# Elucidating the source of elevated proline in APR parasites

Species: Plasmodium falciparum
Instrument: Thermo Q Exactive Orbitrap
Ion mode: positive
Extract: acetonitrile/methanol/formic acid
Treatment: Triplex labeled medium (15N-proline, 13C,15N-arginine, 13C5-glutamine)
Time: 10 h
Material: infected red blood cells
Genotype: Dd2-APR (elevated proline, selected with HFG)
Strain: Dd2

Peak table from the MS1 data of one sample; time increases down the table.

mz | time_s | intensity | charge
172.134 | 514 | 7.4e5 | -
141.051 | 514 | 5.9e5 | -
125.038 | 514 | 3.1e5 | -
94.546 | 514 | 3.0e5 | -
164.067 | 514 | 1.9e5 | -
152.033 | 514 | 1.7e5 | -
203.007 | 514 | 8.6e5 | 1
176.129 | 514 | 6.1e5 | 1
170.047 | 514 | 4.7e5 | 1
179.991 | 514 | 3.0e5 | -
73.532 | 514 | 2.8e5 | -
94.547 | 514 | 2.1e5 | -
316.988 | 514 | 2.1e5 | -
441.143 | 514 | 1.7e5 | -
82.537 | 515 | 1.3e6 | -
223.989 | 515 | 4.2e5 | 1
77.038 | 515 | 3.3e5 | -
293.973 | 515 | 1.8e5 | 1
129.020 | 515 | 1.1e6 | -
118.065 | 515 | 1.1e6 | -
146.030 | 515 | 9.8e5 | 1
268.961 | 515 | 3.4e5 | 1
144.983 | 515 | 6.0e5 | -
82.014 | 515 | 5.3e5 | -
291.977 | 515 | 4.2e5 | -
95.044 | 515 | 3.1e5 | -
124.041 | 515 | 2.5e5 | -
218.984 | 515 | 1.8e5 | -
73.532 | 515 | 2.6e5 | -
91.542 | 515 | 2.6e5 | -
267.014 | 516 | 6.7e5 | -
77.038 | 516 | 3.0e5 | -
193.171 | 516 | 1.7e5 | -
276.630 | 516 | 2.5e5 | 2
257.142 | 516 | 2.3e5 | -
151.056 | 516 | 1.8e5 | -
412.712 | 517 | 1.9e5 | 2
256.640 | 517 | 8.4e5 | 1
247.635 | 517 | 2.5e5 | 2
531.287 | 518 | 1.1e6 | 1
118.065 | 518 | 1.1e6 | -
123.092 | 518 | 4.8e5 | -
145.050 | 518 | 2.0e5 | -
246.172 | 519 | 1.0e6 | 1
74.096 | 519 | 2.5e5 | -
552.267 | 519 | 2.0e5 | 1
261.089 | 520 | 4.6e5 | -
118.065 | 520 | 1.1e6 | -
196.181 | 520 | 1.7e5 | 1
142.948 | 521 | 2.5e5 | -
144.983 | 521 | 9.2e5 | -
159.970 | 521 | 2.0e5 | -
164.930 | 521 | 2.2e5 | -
118.065 | 522 | 1.0e6 | -
263.169 | 522 | 2.6e5 | 1
404.215 | 522 | 2.3e5 | 1
77.038 | 523 | 3.1e5 | -
139.988 | 524 | 3.7e5 | -
118.065 | 524 | 1.1e6 | -
102.034 | 524 | 3.1e5 | -
90.526 | 525 | 3.5e5 | -
257.978 | 525 | 2.1e5 | 1
99.531 | 525 | 7.4e5 | -
232.929 | 525 | 5.0e5 | -
195.969 | 525 | 3.7e5 | -
177.958 | 525 | 2.9e5 | -
230.114 | 525 | 4.6e5 | -
118.065 | 526 | 1.1e6 | -
214.918 | 526 | 5.0e5 | -
250.939 | 526 | 2.5e5 | -
296.971 | 526 | 2.5e5 | -
129.979 | 526 | 3.3e5 | -
185.024 | 526 | 1.2e6 | 1
111.039 | 526 | 6.4e5 | -
255.945 | 526 | 6.0e5 | 1
102.970 | 526 | 2.5e5 | -
273.955 | 526 | 6.4e5 | 1
102.034 | 526 | 3.4e5 | -
171.006 | 526 | 1.9e5 | -
218.985 | 527 | 4.1e5 | -
208.040 | 527 | 3.6e5 | -
193.974 | 527 | 2.7e5 | -
122.547 | 527 | 1.9e5 | -
368.230 | 527 | 1.8e5 | 1
282.906 | 527 | 2.8e5 | -
350.893 | 527 | 2.3e5 | -
152.947 | 528 | 3.1e5 | -
77.038 | 528 | 3.5e5 | 1
300.916 | 528 | 2.9e5 | -
163.116 | 529 | 5.1e5 | -
248.150 | 529 | 2.5e5 | 1
102.034 | 529 | 2.9e5 | -
118.065 | 530 | 1.1e6 | -
220.935 | 531 | 2.2e5 | -
118.065 | 531 | 1.1e6 | -
118.088 | 531 | 2.2e5 | -
175.145 | 531 | 1.8e5 | -
140.069 | 532 | 8.2e5 | -
118.065 | 532 | 1.1e6 | -
188.074 | 534 | 7.8e5 | -
